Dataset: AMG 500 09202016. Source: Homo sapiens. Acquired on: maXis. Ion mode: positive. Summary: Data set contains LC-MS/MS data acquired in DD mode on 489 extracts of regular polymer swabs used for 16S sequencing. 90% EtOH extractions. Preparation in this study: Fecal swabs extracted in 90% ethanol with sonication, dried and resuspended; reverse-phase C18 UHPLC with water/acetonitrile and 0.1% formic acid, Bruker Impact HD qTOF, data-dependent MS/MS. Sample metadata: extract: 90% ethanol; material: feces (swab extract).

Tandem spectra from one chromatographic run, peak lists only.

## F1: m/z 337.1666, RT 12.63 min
> 25 %: [140.984	158.979	177.001	199.025	203.016	267.088	290.877	335.164	337.164]
5–25 %: [225.042]

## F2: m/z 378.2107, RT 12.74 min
> 25 %: [335.171	337.195	353.188	355.195	356.197]
5–25 %: [131.983	193.032	253.044	331.212	354.181]

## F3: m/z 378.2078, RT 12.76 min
> 25 %: [140.998	335.166	336.175	355.196]
5–25 %: [134.985	204.942	283.109	337.177	351.177	353.195]

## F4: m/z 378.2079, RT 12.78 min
> 25 %: [151.988	331.217	335.167	336.177	353.200	355.193	356.196]
5–25 %: [186.015	213.023	289.177]

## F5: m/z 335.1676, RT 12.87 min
> 25 %: [227.205	335.164]
5–25 %: [162.006	215.025	238.050	255.066	285.895	310.818	312.865	333.146]

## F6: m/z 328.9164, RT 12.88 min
> 25 %: [226.894	282.881]
5–25 %: [180.890	190.873	197.889	206.885	224.896	264.875	280.885	283.888]

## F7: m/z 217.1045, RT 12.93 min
> 25 %: [217.104]
5–25 %: [93.070	95.087	113.963	114.980	146.094	150.974	167.019	169.948	196.925]

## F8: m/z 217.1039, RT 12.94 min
> 25 %: [217.105]
5–25 %: [84.961	86.097	113.963	131.977	168.992	172.999	175.985	185.916	203.948]

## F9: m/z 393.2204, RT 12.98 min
> 25 %: [149.022	327.154	329.175	347.190	365.198]
5–25 %: [179.051	183.053	229.066	336.166	348.188]

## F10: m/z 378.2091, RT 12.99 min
> 25 %: [335.168	336.172	355.194]
5–25 %: [229.052	235.048	332.864	333.178	337.171	353.173	356.198]

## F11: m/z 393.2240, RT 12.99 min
> 25 %: [138.984	149.025	329.175	347.194	365.195]
5–25 %: [181.038	283.099	308.138	337.676	349.196]
